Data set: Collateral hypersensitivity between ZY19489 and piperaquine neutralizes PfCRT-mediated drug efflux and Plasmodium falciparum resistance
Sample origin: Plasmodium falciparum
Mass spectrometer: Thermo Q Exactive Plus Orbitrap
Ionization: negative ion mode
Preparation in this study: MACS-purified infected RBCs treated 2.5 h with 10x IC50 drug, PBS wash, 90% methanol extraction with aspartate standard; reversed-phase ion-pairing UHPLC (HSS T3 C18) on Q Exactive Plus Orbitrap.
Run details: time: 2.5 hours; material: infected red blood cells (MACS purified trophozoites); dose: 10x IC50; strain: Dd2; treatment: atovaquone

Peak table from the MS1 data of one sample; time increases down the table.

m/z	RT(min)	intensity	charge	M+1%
757.254	1.32	1.2e5	1	27
310.115	1.32	1.0e5	-	-
579.175	1.32	9.7e4	-	-
113.024	1.33	4.4e5	1	7
143.035	1.33	3.8e5	1	7
241.093	1.33	1.9e5	-	-
359.120	1.33	1.4e5	-	-
419.160	1.34	1.3e5	-	-
237.063	1.35	1.2e5	-	-
149.045	1.35	1.1e5	-	-
119.035	1.36	3.9e5	-	-
182.075	1.36	2.0e5	1	16
131.035	1.36	1.6e5	-	-
735.271	1.37	2.6e5	1	28
238.089	1.38	3.2e5	-	-
713.289	1.40	3.9e5	1	27
101.024	1.41	5.1e5	-	-
237.085	1.41	3.0e5	-	-
238.091	1.41	2.6e5	-	-
221.067	1.42	4.2e5	1	10
357.156	1.43	8.0e4	-	-
658.257	1.44	3.3e5	1	24
616.210	1.44	9.7e4	-	-
600.221	1.44	7.1e4	-	-
114.056	1.46	6.4e5	1	7
561.177	1.46	2.0e5	1	16
422.144	1.46	1.4e5	-	-
603.224	1.46	1.2e5	1	19
400.093	1.46	7.3e4	-	-
320.075	1.47	3.0e5	-	-
425.146	1.48	2.6e5	1	14
506.144	1.48	9.9e4	1	33
281.031	1.49	3.0e5	1	5
464.097	1.50	8.2e4	-	-
228.064	1.52	2.7e5	1	7
324.083	1.52	1.3e5	-	-
222.015	1.53	2.3e5	-	-
248.187	1.60	1.7e5	1	15
223.020	1.61	7.6e4	-	-
141.092	1.62	7.2e5	-	-
308.208	1.62	6.0e5	1	13
156.991	1.62	1.5e5	-	-
163.061	1.63	5.4e5	1	6
195.087	1.63	4.7e5	1	7
187.109	1.63	1.2e5	-	-
209.067	1.63	1.1e5	-	-
223.082	1.64	4.4e5	1	8
252.145	1.64	7.8e4	-	-
280.140	1.66	1.6e5	1	13
198.075	1.67	3.6e5	1	7
299.138	1.67	1.3e5	-	-
184.059	1.68	1.1e5	-	-
296.135	1.68	9.3e4	-	-
255.133	1.68	8.3e4	-	-
211.001	1.76	1.5e5	-	-
271.022	1.76	7.4e4	-	-
128.072	1.77	2.1e5	1	8
225.098	1.86	7.4e4	-	-
165.077	1.87	8.7e4	-	-
173.093	1.90	1.6e5	-	-
127.001	1.90	1.1e5	-	-
168.067	1.92	2.0e5	1	9
230.047	2.07	1.5e5	-	-
216.031	2.07	6.9e4	-	-
217.003	2.23	4.1e5	-	-
300.127	2.24	1.0e5	-	-
132.012	2.37	2.8e5	-	-
202.987	2.37	1.0e5	-	-
387.118	2.56	1.4e5	-	-
212.091	2.57	2.8e5	1	8
283.164	2.57	1.8e5	1	14
198.075	2.59	8.9e4	-	-
226.075	2.59	7.8e4	-	-
150.042	2.77	8.7e4	-	-
288.077	2.79	7.4e4	-	-
212.090	2.80	2.8e5	1	8
283.164	2.80	2.1e5	1	13
226.075	2.80	9.0e4	-	-
383.123	2.93	7.9e4	-	-
361.141	2.93	7.6e4	1	23
262.070	2.94	1.4e5	1	11
116.929	2.96	4.3e5	-	-
217.034	3.10	1.0e5	-	-
293.052	3.10	7.6e4	-	-
189.052	3.21	1.7e5	-	-
233.078	3.42	1.1e5	-	-
155.002	3.43	7.9e4	-	-
219.062	3.46	6.9e4	-	-
160.935	3.49	3.2e5	-	-
228.049	3.52	1.4e5	-	-
168.028	3.52	9.5e4	-	-
146.043	3.53	1.4e5	-	-
373.209	3.55	2.0e5	-	-
201.981	3.59	8.1e4	-	-
183.971	3.62	1.2e5	-	-
316.084	3.62	1.1e5	-	-
102.056	3.63	6.2e5	1	5
293.099	3.63	5.4e5	1	13
200.093	3.63	1.2e5	-	-
478.099	3.67	8.3e4	-	-
160.935	3.68	5.8e5	-	-
245.971	3.68	2.3e5	-	-
331.046	3.68	1.3e5	1	12
346.011	3.68	8.3e4	-	-
159.939	3.69	1.4e5	-	-
204.942	3.69	7.6e4	-	-
244.014	3.77	8.7e4	-	-
287.050	4.15	2.3e5	1	10
214.033	4.15	1.2e5	-	-
88.040	4.15	9.3e4	-	-
217.083	4.21	8.6e4	-	-
171.041	4.29	6.8e5	1	7
189.052	4.29	4.2e5	1	7
382.173	4.29	3.3e5	1	19
211.034	4.31	9.1e4	-	-
246.073	4.48	3.2e5	1	10
228.063	4.48	9.7e4	-	-
274.105	4.64	7.3e4	-	-
185.057	4.92	7.2e4	-	-
203.067	4.94	2.0e5	1	10
333.059	5.11	1.2e5	-	-
258.038	5.25	7.7e4	-	-
241.012	5.29	6.8e5	1	7
179.056	5.42	2.4e5	1	6
447.063	5.52	8.2e4	-	-
135.030	5.53	3.8e5	-	-
141.092	5.81	5.5e5	-	-
135.045	5.81	4.4e5	-	-
234.135	5.81	2.6e5	-	-
246.075	6.38	1.6e5	1	12
247.094	6.53	9.7e4	-	-
158.939	6.53	7.9e4	-	-
267.074	6.65	2.0e5	1	10
232.975	6.67	9.6e4	-	-
547.121	6.69	3.6e5	1	17
127.001	6.76	7.9e4	-	-
202.987	6.94	1.2e5	-	-
467.035	7.04	2.1e5	1	11
176.056	7.04	7.2e4	-	-
247.094	7.05	4.6e5	1	11
249.978	7.06	2.0e5	1	8
155.002	7.06	1.7e5	-	-
217.003	7.07	6.2e5	1	7
291.989	7.07	1.2e5	-	-
105.017	7.07	1.1e5	-	-
304.115	7.10	9.8e4	1	13
211.001	7.13	1.4e5	-	-
178.973	7.15	4.7e5	-	-
383.115	7.15	1.8e5	1	13
254.959	7.15	1.4e5	-	-
264.160	7.15	1.4e5	1	19
174.947	7.16	2.1e5	-	-
153.015	7.16	1.9e5	-	-
152.019	7.16	1.4e5	-	-
302.116	7.16	9.6e4	-	-
292.915	7.16	7.4e4	-	-
160.935	7.17	5.5e5	-	-
216.928	7.17	4.2e5	-	-
481.091	7.17	1.1e5	-	-
269.923	7.17	8.0e4	-	-
198.918	7.17	7.2e4	-	-
314.906	7.18	3.4e5	-	-
197.895	7.19	1.4e5	1	14
194.927	7.19	1.0e5	-	-
412.882	7.20	4.8e5	-	-
98.974	7.20	3.7e5	-	-
100.934	7.20	3.2e5	-	-
139.980	7.20	1.6e5	-	-
178.940	7.20	1.3e5	-	-
510.859	7.21	2.2e5	-	-
608.836	7.21	1.5e5	-	-
176.932	7.21	6.9e4	-	-
194.942	7.24	3.7e5	-	-
496.863	7.25	4.4e5	-	-
292.914	7.25	2.5e5	-	-
194.939	7.25	1.2e5	-	-
194.974	7.25	1.1e5	-	-
706.813	7.25	7.9e4	-	-
194.917	7.26	1.2e5	-	-
176.939	7.26	1.2e5	-	-
194.957	7.26	1.1e5	-	-
194.937	7.26	9.4e4	-	-
194.981	7.26	9.1e4	-	-
194.559	7.26	8.0e4	-	-
639.766	7.26	7.7e4	-	-
495.867	7.28	1.1e5	-	-
684.832	7.29	6.7e5	-	-
398.886	7.29	3.2e5	-	-
178.940	7.29	2.7e5	-	-
139.980	7.29	2.6e5	-	-
171.103	7.29	2.6e5	-	-
195.950	7.29	2.6e5	-	-
490.882	7.29	1.6e5	-	-
176.919	7.29	8.2e4	-	-
300.909	7.30	9.9e4	-	-
132.946	7.30	8.9e4	-	-
89.024	7.31	3.9e5	-	-
156.991	7.31	1.8e5	-	-
194.942	7.32	4.8e5	-	-
194.950	7.32	4.4e5	1	12
